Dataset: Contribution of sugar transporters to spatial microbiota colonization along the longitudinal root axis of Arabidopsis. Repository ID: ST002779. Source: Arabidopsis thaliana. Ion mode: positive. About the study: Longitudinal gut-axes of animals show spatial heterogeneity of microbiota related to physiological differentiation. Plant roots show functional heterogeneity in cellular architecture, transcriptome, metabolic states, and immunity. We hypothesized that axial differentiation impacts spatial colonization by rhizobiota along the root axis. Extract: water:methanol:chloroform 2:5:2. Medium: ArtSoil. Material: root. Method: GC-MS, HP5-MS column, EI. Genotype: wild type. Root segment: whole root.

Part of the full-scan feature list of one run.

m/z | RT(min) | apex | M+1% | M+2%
117.017 | 7.02 | 3.8e4 | - | -
115.001 | 7.02 | 3.4e4 | - | -
148.171 | 7.02 | 3.0e4 | - | -
151.041 | 7.02 | 2.7e4 | 15 | -
60.030 | 7.02 | 2.5e4 | - | -
355.063 | 7.03 | 2.8e5 | 35 | 22
266.994 | 7.03 | 2.4e5 | 24 | 18
180.080 | 7.35 | 7.5e4 | 15 | 4
165.057 | 7.35 | 3.2e4 | 14 | 4
281.046 | 7.40 | 1.9e5 | 28 | 17
147.063 | 7.40 | 1.3e5 | 16 | -
369.115 | 7.40 | 6.6e4 | 36 | 24
241.043 | 7.45 | 3.1e5 | 16 | 8
163.057 | 7.45 | 5.2e4 | 16 | 10
133.046 | 7.45 | 2.6e4 | - | -
73.046 | 7.55 | 1.4e6 | - | -
132.082 | 7.55 | 1.1e6 | 10 | 4
89.040 | 7.55 | 1.8e5 | 8 | 4
74.046 | 7.55 | 1.3e5 | - | -
75.030 | 7.55 | 1.0e5 | - | -
103.055 | 7.55 | 3.2e4 | - | -
191.112 | 7.55 | 3.0e4 | 17 | 7
228.063 | 7.81 | 1.1e6 | 14 | 4
73.046 | 7.81 | 9.2e5 | 9 | -
110.019 | 7.81 | 4.4e5 | 4 | -
184.037 | 7.81 | 4.4e5 | 10 | 4
134.041 | 7.81 | 4.0e5 | 10 | -
77.020 | 7.81 | 3.7e5 | 9 | -
75.026 | 7.81 | 1.6e5 | - | -
68.993 | 7.81 | 1.4e5 | - | -
136.021 | 7.81 | 8.2e4 | 5 | 3
285.082 | 7.81 | 6.8e4 | 17 | -
118.046 | 7.81 | 3.3e4 | - | -
130.066 | 7.81 | 2.6e4 | - | -
281.046 | 7.84 | 4.7e4 | 29 | 17
144.117 | 7.88 | 2.5e4 | 13 | 5
281.046 | 8.04 | 1.7e5 | 27 | 16
73.045 | 8.04 | 1.0e5 | - | -
369.115 | 8.04 | 5.4e4 | 38 | 23
149.053 | 8.04 | 4.2e4 | - | -
147.063 | 8.05 | 3.4e5 | 15 | -
189.084 | 8.05 | 1.2e5 | 16 | 9
171.073 | 8.05 | 2.9e4 | 19 | -
174.109 | 8.06 | 3.3e4 | 18 | 9
180.080 | 8.15 | 2.9e4 | 15 | 5
73.045 | 8.15 | 9.2e4 | 9 | -
135.059 | 8.20 | 5.9e4 | 12 | 4
77.032 | 8.20 | 4.4e4 | - | -
179.049 | 8.20 | 8.6e4 | 15 | 5
105.031 | 8.20 | 4.6e4 | 8 | -
116.050 | 8.32 | 4.9e4 | - | -
132.081 | 8.32 | 3.2e4 | - | -
84.079 | 8.39 | 5.6e4 | 6 | -
174.110 | 8.44 | 1.4e5 | 18 | 7
73.045 | 8.44 | 7.5e4 | 9 | -
73.046 | 8.53 | 4.9e6 | 10 | -
301.066 | 8.53 | 2.8e6 | 19 | 5
147.064 | 8.53 | 2.0e6 | 17 | -
205.103 | 8.53 | 7.2e5 | - | -
133.012 | 8.53 | 6.2e5 | - | -
117.034 | 8.53 | 5.0e5 | 9 | 13
133.043 | 8.53 | 4.5e5 | - | -
149.051 | 8.53 | 3.3e5 | - | -
75.035 | 8.53 | 3.1e5 | - | -
131.033 | 8.53 | 2.9e5 | 14 | -
218.112 | 8.53 | 2.8e5 | 21 | 8
191.086 | 8.53 | 1.9e5 | 17 | -
103.055 | 8.53 | 1.7e5 | 9 | -
209.022 | 8.53 | 1.7e5 | - | -
206.103 | 8.53 | 1.4e5 | - | -
204.095 | 8.53 | 1.4e5 | - | -
203.088 | 8.53 | 1.3e5 | - | -
89.040 | 8.53 | 1.1e5 | 9 | -
193.987 | 8.53 | 1.0e5 | - | -
129.070 | 8.53 | 9.3e4 | - | -
134.011 | 8.53 | 8.5e4 | - | -
102.966 | 8.53 | 6.9e4 | - | -
134.041 | 8.53 | 6.7e4 | - | -
217.104 | 8.53 | 6.5e4 | - | -
61.011 | 8.53 | 5.5e4 | - | -
102.997 | 8.53 | 5.0e4 | - | -
212.996 | 8.53 | 4.5e4 | 11 | -
72.037 | 8.53 | 4.5e4 | - | -
101.039 | 8.53 | 4.3e4 | 13 | -
150.049 | 8.53 | 4.2e4 | - | -
163.058 | 8.53 | 4.1e4 | 18 | -
190.020 | 8.53 | 3.6e4 | - | -
177.071 | 8.53 | 3.6e4 | 20 | -
228.034 | 8.53 | 2.8e4 | - | -
293.136 | 8.53 | 2.7e4 | 32 | 16
166.961 | 8.53 | 2.6e4 | - | -
175.058 | 8.53 | 2.5e4 | 21 | -
300.069 | 8.54 | 4.9e6 | - | -
314.091 | 8.54 | 3.5e6 | 27 | 15
283.036 | 8.54 | 1.4e6 | 25 | 14
207.031 | 8.54 | 8.5e5 | - | -
225.049 | 8.54 | 7.8e5 | 17 | -
190.999 | 8.54 | 6.7e5 | - | -
210.999 | 8.54 | 5.7e5 | - | -
192.988 | 8.54 | 5.6e5 | - | -
151.031 | 8.54 | 3.3e5 | 10 | -
134.995 | 8.54 | 2.5e5 | - | -
227.035 | 8.54 | 1.9e5 | - | -
115.001 | 8.54 | 1.8e5 | 14 | -
208.030 | 8.54 | 1.8e5 | - | -
189.020 | 8.54 | 1.7e5 | - | -
298.059 | 8.54 | 1.4e5 | - | -
191.999 | 8.54 | 1.3e5 | - | -
269.020 | 8.54 | 1.3e5 | 21 | 12
180.953 | 8.54 | 1.3e5 | - | -
221.081 | 8.54 | 1.2e5 | 23 | -
267.004 | 8.54 | 1.1e5 | 25 | -
194.993 | 8.54 | 1.1e5 | - | -
118.996 | 8.54 | 8.7e4 | - | -
211.999 | 8.54 | 8.3e4 | - | -
136.975 | 8.54 | 8.1e4 | - | -
255.003 | 8.54 | 7.1e4 | 20 | 12
120.984 | 8.54 | 7.0e4 | - | -
252.989 | 8.54 | 6.6e4 | - | -
164.967 | 8.54 | 5.5e4 | - | -
176.992 | 8.54 | 5.4e4 | - | -
313.082 | 8.54 | 5.4e4 | - | -
178.974 | 8.54 | 5.1e4 | - | -
182.965 | 8.54 | 4.6e4 | - | -
162.968 | 8.54 | 4.0e4 | - | -
104.980 | 8.54 | 3.6e4 | - | -
105.014 | 8.54 | 3.3e4 | - | -
135.994 | 8.54 | 3.0e4 | - | -
153.012 | 8.54 | 2.9e4 | - | -
210.021 | 8.54 | 2.9e4 | - | -
196.984 | 8.54 | 2.8e4 | 12 | -
174.110 | 8.89 | 1.1e5 | 17 | 7
147.063 | 8.91 | 2.4e5 | 14 | -
149.052 | 8.91 | 2.9e4 | - | -
341.013 | 8.97 | 7.5e5 | 35 | 23
429.082 | 8.97 | 4.0e5 | 42 | 29
73.046 | 8.97 | 3.5e5 | 8 | -
324.981 | 8.97 | 2.0e5 | 31 | 22
140.029 | 9.01 | 1.1e5 | 5 | -
151.057 | 9.01 | 6.2e4 | 11 | 1
200.067 | 9.01 | 4.9e4 | 11 | 4
77.020 | 9.01 | 4.6e4 | - | -
82.063 | 9.01 | 4.4e4 | - | -
227.077 | 9.14 | 3.0e4 | 13 | -
73.045 | 9.16 | 2.0e5 | 8 | -
147.063 | 9.16 | 1.4e5 | 15 | -
189.072 | 9.16 | 9.3e4 | 20 | 9
292.128 | 9.16 | 8.0e4 | 26 | 13
184.037 | 9.20 | 6.3e4 | 12 | 5
134.041 | 9.20 | 4.1e4 | 11 | 4
285.101 | 9.20 | 2.8e4 | 21 | 9
245.062 | 9.25 | 5.6e4 | 21 | 10
73.046 | 9.38 | 5.9e4 | - | -
117.034 | 9.38 | 4.8e4 | 9 | 4
215.142 | 9.38 | 4.2e4 | 16 | 4
97.099 | 9.39 | 8.4e4 | 8 | -
127.109 | 9.39 | 7.8e4 | 14 | -
145.119 | 9.39 | 5.9e4 | 9 | -
69.068 | 9.39 | 4.4e4 | 12 | -
115.109 | 9.39 | 4.3e4 | 10 | -
204.120 | 9.48 | 3.1e5 | 19 | 8
73.045 | 9.48 | 2.0e5 | 9 | -
218.099 | 9.48 | 1.6e5 | 19 | 8
188.089 | 9.48 | 4.7e4 | - | -
100.055 | 9.48 | 3.4e4 | 14 | -
116.050 | 9.48 | 3.1e4 | - | -
141.082 | 9.59 | 2.7e4 | 12 | 5
73.045 | 9.78 | 2.0e5 | 9 | -
219.109 | 9.78 | 1.1e5 | 21 | -
218.130 | 9.78 | 8.8e4 | - | -
291.145 | 9.78 | 5.2e4 | - | -
117.071 | 9.78 | 4.0e4 | - | -
101.063 | 9.78 | 3.7e4 | 14 | 7
292.150 | 9.78 | 3.5e4 | - | -
73.045 | 9.87 | 7.6e4 | 9 | -
191.088 | 9.87 | 2.9e4 | 19 | 9
221.080 | 9.88 | 6.1e4 | 23 | 12
73.045 | 10.09 | 1.0e5 | 10 | -
160.076 | 10.09 | 5.2e4 | 14 | 5
130.030 | 10.09 | 3.1e4 | - | -
155.097 | 10.65 | 4.9e4 | 14 | 5
281.047 | 10.77 | 6.2e5 | 28 | 17
326.960 | 10.77 | 2.9e5 | 31 | 21
415.029 | 10.77 | 2.1e5 | 38 | 27
503.099 | 10.77 | 1.8e5 | 49 | 36
341.011 | 10.77 | 1.2e5 | 32 | 22
398.998 | 10.77 | 8.4e4 | 39 | 27
382.967 | 10.77 | 3.8e4 | 39 | -
324.980 | 10.77 | 3.2e4 | 33 | -
266.108 | 10.80 | 2.6e4 | - | -
73.046 | 10.80 | 1.4e6 | 8 | -
147.063 | 10.80 | 1.1e6 | 16 | -
233.098 | 10.80 | 3.5e5 | 19 | 9
245.062 | 10.80 | 2.5e5 | 19 | 9
189.109 | 10.80 | 2.1e5 | - | -
149.051 | 10.80 | 1.7e5 | - | -
307.117 | 10.80 | 1.5e5 | 28 | 13
191.090 | 10.80 | 1.4e5 | - | -
133.011 | 10.80 | 1.3e5 | - | -
175.057 | 10.80 | 1.2e5 | 16 | -
335.110 | 10.80 | 1.2e5 | 28 | 14
265.108 | 10.80 | 1.1e5 | - | -
133.043 | 10.80 | 1.0e5 | - | -
190.090 | 10.80 | 9.4e4 | - | -
263.126 | 10.80 | 9.3e4 | 26 | -
101.040 | 10.80 | 9.2e4 | 9 | -
217.068 | 10.80 | 7.8e4 | 20 | 10
131.031 | 10.80 | 5.5e4 | 15 | -
221.080 | 10.80 | 5.5e4 | - | -
319.079 | 10.80 | 4.6e4 | 27 | 14
171.044 | 10.80 | 3.8e4 | 14 | -
143.049 | 10.80 | 3.6e4 | 17 | -
306.143 | 10.80 | 3.6e4 | - | -
192.089 | 10.80 | 2.7e4 | - | -
84.042 | 10.83 | 2.7e4 | - | -
174.109 | 10.89 | 6.7e4 | 19 | 8
73.045 | 10.90 | 6.7e4 | - | -
159.080 | 10.98 | 3.4e4 | 15 | 5
217.068 | 11.10 | 4.0e4 | - | -
232.114 | 11.12 | 4.2e5 | 19 | 9
218.098 | 11.12 | 7.0e4 | 18 | 8
100.055 | 11.12 | 6.8e4 | - | -
188.125 | 11.12 | 3.9e4 | - | -
202.067 | 11.12 | 3.5e4 | 18 | -
73.046 | 11.13 | 6.2e5 | 8 | -
147.063 | 11.13 | 2.4e5 | 15 | -
149.051 | 11.13 | 3.2e4 | - | -
156.082 | 11.14 | 1.1e6 | 13 | 4
258.093 | 11.14 | 1.3e5 | 21 | 9
230.099 | 11.14 | 1.1e5 | 19 | -
158.062 | 11.16 | 5.0e4 | 14 | 7
84.043 | 11.16 | 1.9e5 | 5 | -
174.092 | 11.16 | 1.1e5 | 14 | 4
174.110 | 11.20 | 3.8e5 | 17 | 7
304.152 | 11.20 | 1.4e5 | 28 | 13
86.040 | 11.20 | 3.7e4 | 11 | 5
216.083 | 11.20 | 2.7e4 | 21 | 9
314.111 | 11.27 | 1.1e5 | 28 | 14
263.177 | 11.33 | 2.6e4 | 23 | 6
221.080 | 11.50 | 3.4e4 | 24 | 13
148.109 | 11.67 | 2.8e5 | 10 | 1
174.091 | 11.67 | 1.3e5 | 13 | 4
133.085 | 11.67 | 3.1e4 | 13 | -
73.045 | 11.81 | 1.4e5 | - | -
159.091 | 11.81 | 7.9e4 | 13 | 6
116.051 | 11.81 | 3.7e4 | - | -
84.043 | 12.05 | 1.0e5 | 8 | 3
246.130 | 12.06 | 5.4e5 | 21 | 9
73.045 | 12.06 | 2.5e5 | - | -
147.063 | 12.06 | 1.5e5 | 16 | -
128.086 | 12.06 | 1.4e5 | - | -
156.081 | 12.06 | 9.7e4 | 16 | -
230.099 | 12.06 | 8.5e4 | 20 | 9
348.141 | 12.06 | 4.3e4 | 29 | 15
149.050 | 12.06 | 2.6e4 | - | -
96.079 | 12.15 | 1.2e5 | - | -
61.010 | 12.15 | 6.7e4 | - | -
138.125 | 12.15 | 5.2e4 | 9 | 1
110.094 | 12.15 | 3.1e4 | 9 | -
82.064 | 12.15 | 2.9e4 | - | -
174.109 | 12.22 | 3.3e4 | 18 | 8
355.064 | 12.37 | 3.8e5 | 34 | 22
400.978 | 12.37 | 9.7e4 | 38 | 28
221.080 | 12.37 | 9.2e4 | 21 | 12
281.046 | 12.37 | 8.5e4 | 28 | 17
266.995 | 12.37 | 3.5e4 | 25 | 20
415.028 | 12.37 | 2.9e4 | 41 | 30
326.961 | 12.37 | 2.9e4 | 28 | 23
73.045 | 12.38 | 1.9e5 | 8 | -
245.097 | 12.38 | 2.5e4 | 21 | 11
73.045 | 12.54 | 1.3e5 | - | -
231.129 | 12.54 | 3.6e4 | - | -
116.086 | 12.54 | 3.3e4 | - | -
217.102 | 12.70 | 3.6e4 | 20 | 8
156.081 | 12.75 | 1.2e5 | - | -
173.107 | 12.75 | 9.6e4 | 13 | 5
155.096 | 12.75 | 3.6e4 | - | -
84.042 | 12.75 | 2.7e4 | 9 | 5
73.045 | 12.75 | 1.2e5 | - | -
268.076 | 12.77 | 3.3e4 | 22 | 12
277.192 | 12.78 | 2.7e4 | 21 | 7
129.035 | 12.79 | 2.6e4 | - | -
97.099 | 12.83 | 3.0e4 | 10 | -
191.087 | 12.91 | 5.8e4 | 17 | 9
149.050 | 12.91 | 2.5e4 | - | -
73.045 | 12.91 | 4.5e5 | 8 | -
217.104 | 12.91 | 3.4e5 | 20 | 8
204.096 | 12.91 | 3.0e5 | 19 | 8
147.063 | 12.91 | 1.5e5 | 16 | -
333.167 | 12.91 | 1.1e5 | 30 | 14
189.072 | 12.91 | 9.2e4 | 20 | -
129.068 | 12.91 | 3.2e4 | - | -
117.034 | 12.91 | 2.5e4 | 8 | 10
186.075 | 13.13 | 4.0e5 | 12 | 1
155.058 | 13.13 | 3.9e5 | 15 | 8
128.047 | 13.13 | 3.2e5 | - | -
171.052 | 13.13 | 1.4e5 | 11 | -
146.057 | 13.13 | 1.3e5 | - | -
101.036 | 13.13 | 1.3e5 | - | -
77.035 | 13.13 | 5.7e4 | - | -
127.039 | 13.13 | 5.5e4 | - | -
102.038 | 13.13 | 4.8e4 | - | -
89.037 | 13.13 | 4.2e4 | - | -
154.049 | 13.13 | 3.4e4 | - | -
118.062 | 13.13 | 3.3e4 | - | -
116.048 | 13.13 | 3.1e4 | - | -
76.027 | 13.13 | 3.1e4 | - | -
91.052 | 13.13 | 2.8e4 | 10 | -
217.104 | 13.13 | 3.4e5 | 24 | 9
73.045 | 13.13 | 3.4e5 | - | -
147.063 | 13.13 | 2.7e5 | 14 | -
319.151 | 13.13 | 1.4e5 | 28 | 13
129.063 | 13.13 | 9.2e4 | - | -
205.103 | 13.13 | 8.5e4 | - | -
103.054 | 13.13 | 5.9e4 | - | -
307.151 | 13.13 | 5.7e4 | 27 | 13
189.073 | 13.13 | 5.6e4 | 20 | -
204.095 | 13.13 | 4.5e4 | - | -
117.043 | 13.13 | 4.3e4 | - | -
130.056 | 13.13 | 4.0e4 | - | -
149.051 | 13.13 | 3.3e4 | - | -
332.159 | 13.13 | 3.3e4 | 35 | 16
74.046 | 13.13 | 3.1e4 | - | -
243.093 | 13.38 | 1.1e5 | 21 | 10
100.055 | 13.38 | 3.4e4 | - | -
171.073 | 13.38 | 1.3e5 | 17 | 8
292.127 | 13.39 | 4.8e4 | 30 | 14
217.094 | 13.39 | 4.7e4 | - | -
333.129 | 13.39 | 4.1e4 | 30 | 17
299.064 | 13.41 | 4.8e4 | 26 | 14
357.105 | 13.41 | 4.5e4 | 26 | 14
156.081 | 13.43 | 1.4e5 | 14 | 5
155.096 | 13.43 | 3.6e4 | - | -
218.196 | 13.45 | 4.7e4 | - | -
131.033 | 13.45 | 4.2e4 | 15 | -
220.077 | 13.45 | 2.9e4 | - | -
217.071 | 13.45 | 2.4e6 | 20 | 9
73.046 | 13.45 | 1.1e6 | 8 | -
147.063 | 13.45 | 5.9e5 | 15 | -
450.202 | 13.45 | 3.6e5 | 39 | 21
232.090 | 13.45 | 2.0e5 | 26 | 10
305.136 | 13.45 | 1.6e5 | 29 | 14
191.088 | 13.45 | 1.3e5 | 17 | 8
149.049 | 13.45 | 1.0e5 | - | -
257.097 | 13.45 | 8.7e4 | 23 | 10
133.011 | 13.45 | 6.9e4 | - | -
133.043 | 13.45 | 4.8e4 | - | -
169.063 | 13.45 | 4.8e4 | 17 | 12
203.088 | 13.45 | 4.7e4 | - | -
129.068 | 13.45 | 3.6e4 | - | -
129.034 | 13.45 | 3.5e4 | - | -
143.049 | 13.45 | 3.5e4 | - | -
245.098 | 13.45 | 3.1e4 | - | -
243.101 | 13.45 | 2.5e4 | - | -
292.127 | 13.50 | 4.1e4 | 28 | 13
217.095 | 13.50 | 2.9e4 | - | -
295.076 | 13.56 | 2.6e4 | 25 | 11
204.095 | 13.75 | 4.2e4 | 21 | 10
73.045 | 13.76 | 1.5e5 | 9 | -
429.080 | 13.76 | 1.8e5 | 41 | 28
355.062 | 13.76 | 7.9e4 | 33 | 21
341.011 | 13.76 | 7.8e4 | 31 | 22
221.080 | 13.76 | 5.4e4 | 21 | 12
281.045 | 13.76 | 3.1e4 | 26 | 18
400.977 | 13.76 | 2.6e4 | 40 | 27
204.095 | 13.85 | 2.5e4 | 21 | 9
273.093 | 13.89 | 6.4e5 | 22 | 10
73.045 | 13.89 | 3.7e5 | 8 | -
147.063 | 13.89 | 3.6e5 | 15 | -
347.110 | 13.89 | 1.9e5 | 29 | 15
375.104 | 13.89 | 1.7e5 | 30 | 15
363.140 | 13.89 | 1.3e5 | 30 | 15
465.153 | 13.89 | 9.5e4 | 39 | 21
183.044 | 13.89 | 8.8e4 | 15 | -
149.049 | 13.89 | 6.2e4 | - | -
305.134 | 13.89 | 4.0e4 | 28 | 16
217.072 | 13.89 | 3.8e4 | 19 | -
221.080 | 13.89 | 3.6e4 | 24 | 15
211.038 | 13.89 | 8.6e4 | 16 | -
257.062 | 13.89 | 7.5e4 | 23 | 15
133.012 | 13.89 | 2.6e4 | - | -
217.088 | 13.97 | 2.6e4 | - | -
173.060 | 14.16 | 1.7e5 | 12 | 5
157.029 | 14.16 | 1.1e5 | 12 | -
316.097 | 14.16 | 1.0e5 | 23 | 10
157.061 | 14.16 | 8.5e4 | 12 | -
129.036 | 14.16 | 5.1e4 | - | -
73.045 | 14.16 | 3.2e5 | 8 | -
290.118 | 14.16 | 3.3e4 | 27 | 12
245.098 | 14.23 | 1.6e5 | 20 | 9
217.100 | 14.23 | 3.1e4 | 26 | -
217.099 | 14.27 | 2.5e4 | 24 | -
228.103 | 14.30 | 3.9e4 | 21 | 5
73.045 | 14.35 | 1.6e5 | - | -
217.099 | 14.35 | 7.1e4 | - | -
361.160 | 14.35 | 4.9e4 | 32 | 16
110.019 | 14.35 | 4.8e4 | 6 | -
204.095 | 14.35 | 3.9e4 | 24 | 9
191.088 | 14.35 | 3.2e4 | 18 | 8
173.060 | 14.37 | 3.1e4 | 14 | 8
